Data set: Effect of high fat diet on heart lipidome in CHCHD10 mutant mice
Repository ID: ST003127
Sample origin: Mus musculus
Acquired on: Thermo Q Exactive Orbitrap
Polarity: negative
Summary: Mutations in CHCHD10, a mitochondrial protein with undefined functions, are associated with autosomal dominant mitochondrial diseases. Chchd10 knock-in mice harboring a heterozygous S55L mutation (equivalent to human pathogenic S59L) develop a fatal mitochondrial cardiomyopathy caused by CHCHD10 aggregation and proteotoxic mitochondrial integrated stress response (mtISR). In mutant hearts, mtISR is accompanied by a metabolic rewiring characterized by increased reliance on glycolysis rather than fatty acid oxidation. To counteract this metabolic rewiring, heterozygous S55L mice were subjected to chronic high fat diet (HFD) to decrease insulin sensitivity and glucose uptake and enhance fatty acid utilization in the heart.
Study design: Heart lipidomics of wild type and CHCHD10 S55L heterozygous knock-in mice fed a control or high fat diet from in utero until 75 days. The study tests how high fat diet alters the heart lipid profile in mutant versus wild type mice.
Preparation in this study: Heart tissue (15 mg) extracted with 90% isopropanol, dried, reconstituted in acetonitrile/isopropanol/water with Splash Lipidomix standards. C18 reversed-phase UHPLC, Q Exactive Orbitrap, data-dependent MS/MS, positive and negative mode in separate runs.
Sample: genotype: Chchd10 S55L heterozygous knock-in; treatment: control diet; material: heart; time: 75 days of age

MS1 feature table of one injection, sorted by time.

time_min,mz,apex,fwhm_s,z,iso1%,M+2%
5.22,646.288,7.5e4,8,-,-,-
5.22,676.227,6.8e4,8,-,-,-
5.22,669.203,6.5e4,7,-,-,-
5.22,733.257,5.5e4,6,-,-,-
5.22,248.922,5.1e4,8,-,-,-
5.22,740.280,5.1e4,7,-,-,-
5.22,665.206,5.0e4,6,-,-,-
5.22,1155.662,4.7e4,5,-,-,-
5.22,760.178,4.4e4,6,-,-,-
5.24,609.257,4.0e5,8,1,28,-
5.24,293.176,3.1e5,38,-,-,-
5.24,644.236,1.4e5,8,1,40,-
5.24,582.237,1.3e5,8,1,25,35
5.24,624.202,1.2e5,8,1,39,-
5.24,672.292,1.2e5,8,-,-,-
5.24,640.327,1.1e5,7,1,33,-
5.24,670.209,9.2e4,9,-,-,-
5.24,740.197,7.2e4,6,-,-,-
5.24,786.276,5.6e4,8,-,-,-
5.24,692.191,5.0e4,6,-,-,-
5.24,650.224,4.6e4,5,-,-,-
5.26,486.344,1.7e5,12,1,32,-
5.26,677.243,5.8e4,8,-,-,-
5.26,509.266,5.4e4,5,-,-,-
5.26,625.230,4.5e4,12,-,-,-
5.28,297.243,2.0e5,14,1,24,-
5.32,343.228,2.4e5,8,1,19,-
5.32,649.310,1.8e5,9,1,33,-
5.32,1107.664,1.2e5,10,1,82,-
5.32,279.233,1.1e5,8,1,16,-
5.32,780.248,8.8e4,5,-,-,-
5.32,241.181,7.7e4,5,-,-,-
5.32,752.275,5.9e4,8,-,-,-
5.32,639.280,5.8e4,6,-,-,-
5.32,678.310,5.2e4,14,-,-,-
5.32,690.276,4.9e4,7,-,-,-
5.32,299.919,4.6e4,21,-,-,-
5.32,664.256,4.5e4,5,-,-,-
5.34,616.302,4.6e5,8,1,28,-
5.34,700.306,3.9e5,9,1,37,-
5.34,1043.611,3.5e5,9,1,63,-
5.34,710.261,2.5e5,7,1,24,65
5.34,533.288,2.3e5,7,1,22,-
5.34,648.292,2.2e5,9,-,-,-
5.34,684.289,1.6e5,8,1,42,-
5.34,1100.654,1.3e5,6,1,58,-
5.34,778.249,1.1e5,8,-,-,-
5.34,716.280,1.1e5,7,-,-,-
5.34,622.289,1.0e5,9,-,-,-
5.34,717.296,9.1e4,7,-,-,-
5.34,608.358,7.8e4,7,-,-,-
5.34,1140.637,7.7e4,5,-,-,-
5.34,751.264,6.4e4,8,-,-,-
5.34,846.236,5.5e4,9,-,-,-
5.34,563.977,5.4e4,6,-,-,-
5.34,777.244,5.4e4,6,-,-,-
5.34,624.287,5.3e4,8,-,-,-
5.34,556.326,4.6e4,6,-,-,-
5.34,830.501,4.5e4,8,-,-,-
5.36,694.289,2.9e5,8,1,35,-
5.36,844.517,2.1e5,7,1,59,-
5.36,1151.651,2.0e5,7,1,61,27
5.36,768.293,1.2e5,9,-,-,-
5.36,762.276,1.1e5,9,1,41,-
5.36,1111.597,9.6e4,9,1,63,-
5.36,689.292,7.5e4,8,-,-,-
5.36,1073.634,6.8e4,5,-,-,-
5.36,912.505,5.4e4,6,-,-,-
5.36,858.532,4.4e4,5,-,-,-
5.38,557.287,3.5e5,7,1,40,-
5.38,564.377,1.6e5,7,-,-,-
5.38,291.160,1.4e5,8,1,13,-
5.38,714.258,7.3e4,7,-,-,-
5.38,665.378,5.5e4,6,-,-,-
5.40,1087.598,8.9e4,6,1,58,-
5.40,257.115,5.3e4,209,-,-,-
5.42,647.320,4.4e5,8,1,32,-
5.42,1019.611,4.0e5,6,1,55,16
5.42,1001.565,1.6e5,5,1,37,-
5.42,654.341,1.4e5,7,1,39,-
5.42,598.256,1.1e5,8,1,37,-
5.42,630.236,1.1e5,8,-,-,-
5.42,1025.564,1.1e5,5,-,-,-
5.42,558.237,1.0e5,7,-,-,-
5.42,620.237,8.5e4,7,-,-,-
5.42,303.233,7.5e4,7,-,-,-
5.42,433.236,6.5e4,7,1,19,-
5.42,1047.547,6.0e4,6,-,-,-
5.42,848.452,5.0e4,6,-,-,-
5.42,298.156,4.5e4,11,-,-,-
5.44,450.263,4.4e5,8,1,24,-
5.44,585.257,2.5e5,7,1,35,-
5.44,636.254,2.0e5,7,1,43,23
5.44,584.239,8.7e4,7,-,-,-
5.44,485.268,8.0e4,6,-,-,-
5.44,1023.546,7.8e4,5,-,-,-
5.44,600.203,6.2e4,7,-,-,-
5.44,704.242,6.0e4,6,-,-,-
5.44,616.326,5.5e4,7,-,-,-
5.44,652.227,4.9e4,9,-,-,-
5.44,682.334,4.4e4,6,-,-,-
5.46,620.261,9.0e4,7,1,36,-
5.46,698.225,6.3e4,6,1,43,-
5.48,367.216,8.6e4,7,-,-,-
5.48,599.311,8.0e4,7,-,-,-
5.48,665.292,6.0e4,6,-,-,-
5.49,267.197,4.8e4,11,-,-,-
5.51,574.255,7.1e4,9,1,39,-
5.53,649.311,1.5e5,9,1,29,-
5.53,387.215,1.5e5,7,1,20,-
5.53,639.278,1.2e5,11,1,33,-
5.53,606.236,7.9e4,8,-,-,-
5.53,838.561,7.9e4,6,-,-,-
5.53,221.155,5.4e4,35,-,-,-
5.53,576.203,4.7e4,5,-,-,-
5.53,629.245,4.4e4,6,-,-,-
5.55,544.266,5.2e5,7,1,27,-
5.55,995.611,3.2e5,6,1,54,18
5.55,582.324,2.1e5,8,1,19,-
5.55,561.257,2.0e5,9,1,36,-
5.55,1083.663,1.9e5,7,1,65,23
5.55,612.253,1.3e5,9,1,43,11
5.55,505.313,1.3e5,9,-,-,-
5.55,622.286,1.1e5,8,1,37,46
5.55,301.217,9.1e4,7,-,-,-
5.55,560.239,7.4e4,7,-,-,-
5.55,1063.599,6.9e4,7,-,-,-
5.55,236.105,6.6e4,51,-,-,-
5.55,695.293,6.6e4,8,-,-,-
5.55,415.225,6.1e4,8,-,-,-
5.55,1090.620,5.8e4,5,-,-,-
5.55,1152.654,5.7e4,5,-,-,-
5.55,596.237,5.3e4,9,-,-,-
5.55,690.277,4.8e4,11,-,-,-
5.55,732.244,4.8e4,6,-,-,-
5.55,1080.585,4.6e4,5,-,-,-
5.55,707.265,4.5e4,8,-,-,-
5.55,674.224,4.5e4,8,-,-,-
5.55,977.564,4.4e4,8,1,76,-
5.55,830.264,4.4e4,7,-,-,-
5.57,483.273,2.0e5,7,-,-,-
5.57,496.268,1.2e5,8,1,33,-
5.57,534.237,8.3e4,7,1,34,-
5.57,411.242,7.4e4,6,-,-,-
5.57,768.293,7.2e4,9,-,-,-
5.57,461.268,6.1e4,7,-,-,-
5.57,594.282,5.5e4,7,-,-,-
5.57,713.264,4.4e4,9,-,-,-
5.59,630.342,1.4e5,7,-,-,-
5.59,552.331,5.6e4,7,-,-,-
5.59,777.242,5.0e4,8,-,-,-
5.61,528.273,4.5e5,7,1,29,6
5.61,858.533,1.2e5,7,1,36,16
5.63,526.315,1.3e5,8,1,34,-
5.63,492.110,4.9e4,26,-,-,-
5.65,424.178,3.3e5,11,1,21,-
5.65,407.187,3.1e5,12,1,24,6
5.65,475.175,9.5e4,12,1,22,-
5.65,469.158,6.1e4,12,-,-,-
5.65,397.159,4.7e4,14,-,-,-
5.67,658.334,2.5e5,8,1,39,-
5.67,362.237,2.5e5,7,1,23,-
5.67,665.293,1.3e5,8,1,37,-
5.67,559.304,1.2e5,7,1,26,-
5.67,784.994,1.0e5,7,-,-,-
5.67,580.318,7.4e4,7,-,-,-
5.67,726.322,7.2e4,7,1,29,-
5.67,884.549,5.5e4,6,-,-,-
5.67,642.318,4.9e4,7,-,-,-
5.69,801.985,2.3e5,7,1,22,-
5.69,682.334,1.5e5,8,1,48,11
5.69,631.337,9.7e4,8,1,18,-
5.69,530.325,6.3e4,8,-,-,-
5.71,606.342,3.6e5,7,1,43,11
5.71,522.284,1.2e5,11,1,27,-
5.71,750.322,4.9e4,7,-,-,-
5.71,560.240,4.8e4,7,-,-,-
5.71,733.280,4.5e4,11,-,-,-
5.73,577.276,2.5e5,8,1,32,9
5.73,594.266,1.0e5,8,1,24,-
5.73,337.206,7.6e4,8,1,25,-
5.73,645.264,7.5e4,8,1,38,-
5.73,629.247,6.5e4,8,-,-,-
5.73,816.486,5.6e4,12,-,-,-
5.73,604.319,5.3e4,7,-,-,-
5.75,640.363,1.3e5,7,1,34,-
5.75,504.274,9.8e4,7,1,27,-
5.75,643.320,7.3e4,11,1,38,-
5.75,307.195,6.6e4,7,-,-,-
5.75,321.244,5.9e4,8,1,24,-
5.77,250.145,8.7e4,10,-,-,-
5.77,554.287,7.0e4,7,1,33,-
5.77,619.249,6.4e4,7,-,-,-
5.77,379.156,5.2e4,31,-,-,-
5.79,551.261,2.0e5,7,1,27,-
5.79,568.249,8.8e4,7,1,29,-
5.79,623.320,7.6e4,17,-,-,-
5.79,552.331,6.9e4,7,1,30,-
5.81,417.211,1.0e5,16,1,28,-
5.83,388.253,2.2e5,7,1,25,-
5.85,502.295,5.4e5,7,1,27,5
5.85,243.197,5.9e4,8,-,-,-
5.87,594.283,2.5e5,7,1,31,7
5.87,255.233,6.3e4,8,-,-,-
5.87,570.282,5.5e4,10,-,-,-
5.87,345.244,4.4e4,7,-,-,-
5.89,611.273,8.5e4,7,1,26,-
5.89,662.271,7.9e4,7,1,34,-
5.89,396.146,4.6e4,33,-,-,-
5.93,608.319,3.6e5,8,1,29,6
5.93,480.310,1.4e5,7,1,26,-
5.93,676.306,1.2e5,7,1,28,-
5.93,530.302,1.0e5,8,-,-,-
5.93,592.304,7.4e4,7,-,-,-
5.93,558.325,5.8e4,7,-,-,-
5.93,535.305,5.7e4,8,1,38,-
5.93,381.232,5.0e4,7,-,-,-
5.93,624.293,4.5e4,6,-,-,-
5.95,473.283,2.2e5,8,1,33,5
5.95,670.289,4.4e4,8,1,26,-
5.99,489.278,1.1e5,8,1,38,-
5.99,735.297,5.8e4,8,-,-,-
6.01,616.363,4.6e5,8,1,32,9
6.01,470.349,9.6e4,8,1,29,-
6.01,538.336,5.9e4,7,1,29,-
6.01,684.350,5.3e4,7,1,33,-
6.01,409.236,4.5e4,14,1,30,-
6.03,281.249,1.6e5,9,1,22,-
6.05,585.305,2.3e5,7,1,37,-
6.05,554.288,1.2e5,7,1,31,-
6.07,702.321,5.4e5,6,1,28,10
6.07,651.326,2.2e5,7,1,34,-
6.07,624.306,1.7e5,5,-,-,-
6.07,770.309,1.4e5,6,-,-,-
6.07,686.305,1.3e5,6,1,40,-
6.07,718.295,1.0e5,7,-,-,-
6.07,716.274,7.0e4,5,-,-,-
6.07,832.281,6.5e4,4,1,58,-
6.07,590.381,6.3e4,5,-,-,-
6.07,786.282,5.7e4,5,-,-,-
6.07,779.260,5.4e4,5,-,-,-
6.07,780.264,5.1e4,5,-,-,-
6.07,513.369,4.7e4,6,-,-,-
6.09,556.317,5.0e5,8,-,-,-
6.09,1087.694,3.9e5,6,1,60,22
6.09,618.318,3.2e5,6,1,46,-
6.09,650.308,2.2e5,7,-,-,-
6.09,1155.681,2.0e5,5,1,63,-
6.09,696.304,1.9e5,7,-,-,-
6.09,714.277,1.3e5,6,-,-,-
6.09,711.271,1.2e5,6,-,-,-
6.09,764.292,1.1e5,7,1,35,-
6.09,719.312,9.3e4,6,-,-,-
6.09,712.276,9.3e4,6,-,-,-
6.09,680.326,5.4e4,5,-,-,-
6.09,353.216,4.8e4,9,-,-,-
6.09,848.253,4.7e4,6,-,-,-
6.09,1224.671,4.5e4,5,-,-,-
6.11,649.336,7.0e4,8,-,-,-
6.11,753.281,5.1e4,7,-,-,-
6.11,271.228,4.4e4,13,-,-,-
6.13,460.283,4.7e5,8,1,22,-
6.13,1129.666,3.0e5,7,1,60,26
6.13,1078.669,1.7e5,7,1,55,-
6.13,1146.654,1.1e5,5,-,-,-
6.13,1051.650,9.4e4,6,-,-,-
6.13,1166.990,8.2e4,8,-,-,-
6.13,739.280,6.4e4,8,-,-,-
6.13,1145.645,6.1e4,8,-,-,-
6.13,1214.638,5.9e4,9,-,-,-
6.15,598.288,2.4e5,10,1,39,-
6.15,691.000,1.8e5,46,-,-,-
6.15,1557.008,1.4e5,6,-,-,-
6.15,693.296,1.4e5,9,-,-,-
6.15,834.532,9.8e4,8,-,-,-
6.15,1197.653,9.2e4,7,1,61,-
6.15,1188.621,8.5e4,6,-,-,-
6.15,299.259,7.5e4,14,-,-,-
6.15,710.244,7.0e4,7,-,-,-
6.15,820.517,6.9e4,7,-,-,-
6.15,407.221,6.2e4,9,-,-,-
6.15,1233.607,5.1e4,8,-,-,-
6.16,1052.653,3.7e5,7,1,48,-
6.16,670.289,3.3e5,9,1,33,-
6.16,1530.993,2.4e5,6,1,60,-
6.16,1171.638,2.2e5,7,1,73,-
6.16,1025.634,1.9e5,7,1,61,35
6.16,1120.638,1.9e5,8,1,57,-
6.16,686.260,1.7e5,7,-,-,-
6.16,1366.978,1.7e5,111,-,-,-
6.16,1119.627,1.4e5,7,-,-,-
6.16,233.155,1.2e5,134,1,17,-
6.16,1087.634,1.1e5,7,1,64,-
6.16,1093.622,1.0e5,6,-,-,-
6.16,727.264,9.8e4,6,-,-,-
6.16,435.251,9.5e4,5,-,-,-
6.16,1165.620,9.2e4,6,1,84,-
6.16,728.274,8.8e4,8,-,-,-
6.16,1155.620,5.9e4,7,-,-,-
6.16,761.282,5.5e4,9,-,-,-
6.18,624.291,3.5e5,9,-,-,-
6.18,231.932,3.5e5,37,-,-,-
6.18,688.261,2.3e5,8,1,33,44
6.18,660.289,1.8e5,8,1,25,-
6.18,685.253,1.7e5,9,-,-,-
6.18,738.276,1.6e5,10,-,-,-
6.18,753.242,1.1e5,9,1,67,-
6.18,584.359,1.1e5,6,-,-,-
6.18,654.311,1.0e5,8,-,-,-
6.18,681.410,9.1e4,7,-,-,-
6.18,666.277,8.6e4,9,-,-,-
6.18,584.320,8.1e4,6,-,-,-
6.18,708.244,7.8e4,7,-,-,-
6.18,1239.624,6.7e4,6,-,-,-
6.18,235.926,6.6e4,60,-,-,-
6.18,1187.615,6.5e4,6,-,-,-
6.18,376.252,6.1e4,6,-,-,-
6.18,677.280,5.2e4,8,-,-,-
6.20,592.303,5.1e5,9,1,29,-
6.20,625.310,2.7e5,10,1,39,-
6.20,692.280,1.6e5,8,-,-,-
6.20,744.293,1.6e5,9,1,29,-
6.20,806.264,7.4e4,9,-,-,-
6.20,760.266,7.3e4,8,-,-,-
6.20,640.255,7.1e4,8,-,-,-
6.20,641.282,6.1e4,9,-,-,-
6.20,822.238,5.9e4,8,-,-,-
6.20,749.246,5.7e4,7,-,-,-
6.22,627.365,4.3e4,10,-,-,-
6.24,1136.709,2.2e5,6,1,65,-
6.24,269.212,1.7e5,8,-,-,-
6.24,1085.713,1.3e5,6,1,59,-
6.24,321.210,9.3e4,5,-,-,-
6.24,417.241,5.5e4,5,-,-,-
6.26,777.352,1.1e5,9,-,-,-
6.26,231.087,7.2e4,42,-,-,-
6.26,830.592,6.7e4,10,-,-,-
6.26,1186.757,6.5e4,5,-,-,-
6.26,512.363,6.1e4,8,-,-,-
6.26,699.337,5.6e4,8,-,-,-
6.26,1152.689,5.2e4,9,1,106,-
6.28,709.365,4.2e5,9,1,34,-
6.28,625.362,3.4e5,8,-,-,-
6.28,484.331,2.6e5,7,-,-,-
6.28,1169.769,2.1e5,5,1,58,-
6.28,658.370,2.0e5,9,1,36,-
6.28,1013.729,2.0e5,6,1,46,-
6.28,703.349,1.9e5,9,-,-,-
6.28,631.349,1.7e5,9,1,39,41
6.28,725.340,1.5e5,8,-,-,-
6.28,721.320,1.4e5,7,1,41,-
6.28,463.283,1.1e5,6,-,-,-
6.28,718.317,1.0e5,6,-,-,-
6.28,693.348,9.9e4,8,-,-,-
6.28,1118.772,9.1e4,6,1,49,-
6.28,1230.712,8.8e4,8,1,58,-
6.28,589.374,8.6e4,5,-,-,-
6.28,571.377,8.4e4,7,-,-,-
6.28,714.469,7.3e4,5,-,-,-
6.28,294.179,7.1e4,6,-,-,-
6.28,554.328,6.6e4,7,-,-,-
6.28,793.328,5.3e4,8,-,-,-
6.28,712.276,4.9e4,10,-,-,-
6.28,686.305,4.8e4,13,-,-,-
6.28,839.323,4.5e4,7,-,-,-
6.30,1094.738,5.2e5,7,1,73,19
6.30,592.362,4.8e5,8,1,35,-
6.30,1006.686,2.2e5,7,1,48,-
6.30,657.351,2.1e5,9,-,-,-
6.30,1162.725,2.1e5,7,1,50,-
6.30,1087.695,1.4e5,8,1,56,-
6.30,650.307,1.4e5,10,-,-,-
6.30,569.355,1.2e5,9,-,-,-
6.30,719.317,1.2e5,9,-,-,-
6.30,771.336,1.2e5,8,1,37,-
6.30,640.371,1.1e5,9,-,-,-
6.30,1111.728,1.0e5,7,1,72,-
6.30,726.355,9.3e4,10,-,-,-
6.30,566.392,8.0e4,10,-,-,-
6.30,562.354,6.9e4,5,-,-,-
6.30,1074.673,6.6e4,6,-,-,-
6.30,787.305,6.3e4,6,-,-,-
6.30,761.336,5.1e4,8,-,-,-
6.30,594.341,5.1e4,7,-,-,-
6.30,760.324,4.4e4,7,-,-,-
6.32,599.320,3.8e5,9,1,40,-
6.32,507.328,1.4e5,8,-,-,-
6.32,566.300,8.4e4,6,-,-,-
6.32,566.310,7.4e4,5,-,-,-
6.32,714.277,6.9e4,9,-,-,-
6.32,764.292,6.1e4,8,-,-,-
6.32,617.416,5.4e4,10,-,-,-
6.32,1050.663,4.5e4,8,-,-,-
6.34,1041.614,1.1e5,6,1,52,-
6.34,999.643,8.6e4,6,-,-,-
6.34,624.307,8.3e4,6,-,-,-
6.34,619.320,7.1e4,12,-,-,-
6.34,770.308,6.4e4,11,-,-,-
6.36,980.671,4.8e5,6,1,46,18
6.36,973.627,3.4e5,7,1,53,24
